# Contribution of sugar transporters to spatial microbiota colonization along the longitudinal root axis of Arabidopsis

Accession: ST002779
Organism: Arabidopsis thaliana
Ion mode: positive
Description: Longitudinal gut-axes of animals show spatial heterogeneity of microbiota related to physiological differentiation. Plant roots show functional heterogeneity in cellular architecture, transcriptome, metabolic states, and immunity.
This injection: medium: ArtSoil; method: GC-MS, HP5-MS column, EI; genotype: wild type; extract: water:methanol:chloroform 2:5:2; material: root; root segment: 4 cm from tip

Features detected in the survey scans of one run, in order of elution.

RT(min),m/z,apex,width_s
6.82,96.087,3.7e3,2
6.82,141.120,3.0e3,2
6.84,100.042,4.2e3,1
6.86,131.089,4.9e3,1
6.88,156.053,3.6e3,1
6.89,133.020,5.4e3,1
6.89,175.066,5.0e3,1
6.89,133.049,4.6e3,1
6.89,66.023,8.0e3,2
6.89,72.041,6.4e3,2
6.89,190.090,5.6e3,1
6.90,145.073,4.7e3,1
6.90,173.068,3.4e3,2
6.92,125.046,7.6e3,2
6.92,169.038,4.0e3,2
6.93,110.025,8.6e3,2
6.93,225.067,7.0e3,1
6.93,221.092,4.1e3,1
6.93,205.061,3.5e3,1
6.96,152.058,1.1e4,2
6.96,167.083,3.1e3,2
7.01,79.509,3.2e3,1
7.01,104.053,2.2e4,1
7.01,175.056,2.0e4,1
7.01,164.083,2.0e4,1
7.01,158.015,1.3e4,1
7.01,176.050,9.4e3,2
7.01,121.030,8.4e3,1
7.01,129.982,6.8e3,1
7.01,66.523,6.6e3,1
7.01,165.070,6.5e3,1
7.01,63.003,5.1e3,1
7.01,114.027,4.9e3,1
7.01,113.950,4.7e3,1
7.01,137.037,4.5e3,1
7.01,67.020,4.2e3,2
7.01,129.057,4.1e3,1
7.01,62.013,4.0e3,1
7.01,143.093,3.8e3,1
7.01,145.078,3.4e3,1
7.01,222.219,3.2e3,2
7.02,88.031,2.9e4,1
7.02,70.024,2.6e4,1
7.02,118.032,2.4e4,1
7.02,105.026,2.2e4,1
7.02,188.063,2.2e4,2
7.02,71.033,1.7e4,1
7.02,116.022,1.5e4,2
7.02,113.028,1.4e4,1
7.02,136.049,1.3e4,1
7.02,120.039,1.2e4,1
7.02,143.998,1.1e4,1
7.02,176.047,9.5e3,1
7.02,86.976,9.3e3,1
7.02,99.019,8.4e3,1
7.02,87.007,7.4e3,1
7.02,60.003,7.4e3,2
7.02,147.446,6.2e3,1
7.02,144.070,6.2e3,2
7.02,147.418,6.1e3,1
7.02,104.006,5.7e3,1
7.02,189.073,5.6e3,1
7.02,79.125,4.8e3,116
7.02,85.000,4.2e3,1
7.02,147.538,3.5e3,1
7.02,237.249,3.2e3,2
7.03,177.082,7.1e3,1
7.03,219.094,6.0e3,1
7.03,270.005,1.2e4,2
7.03,359.080,8.7e3,1
7.03,222.946,7.3e3,2
7.03,325.027,7.2e3,1
7.03,271.000,5.8e3,1
7.03,251.980,5.5e3,1
7.03,236.964,5.4e3,2
7.03,281.061,5.2e3,2
7.03,265.029,5.0e3,2
7.03,263.015,3.5e3,1
7.03,176.991,3.3e3,2
7.04,250.980,2.2e4,1
7.04,339.051,2.1e4,1
7.04,248.998,1.7e4,1
7.04,323.019,1.6e4,2
7.04,191.008,1.2e4,1
7.04,153.998,1.2e4,1
7.04,192.993,8.8e3,2
7.04,252.987,7.0e3,2
7.04,285.020,6.9e3,1
7.04,154.998,3.5e3,1
7.04,155.057,1.1e4,1
7.04,98.063,3.3e3,2
7.05,207.039,1.1e4,2
7.05,113.087,7.2e3,2
7.05,142.073,2.3e4,2
7.05,157.097,3.1e3,3
7.07,262.156,4.1e3,1
7.07,147.179,4.1e3,9
7.09,111.072,7.0e3,2
7.09,82.068,3.5e3,2
7.09,68.052,3.2e3,2
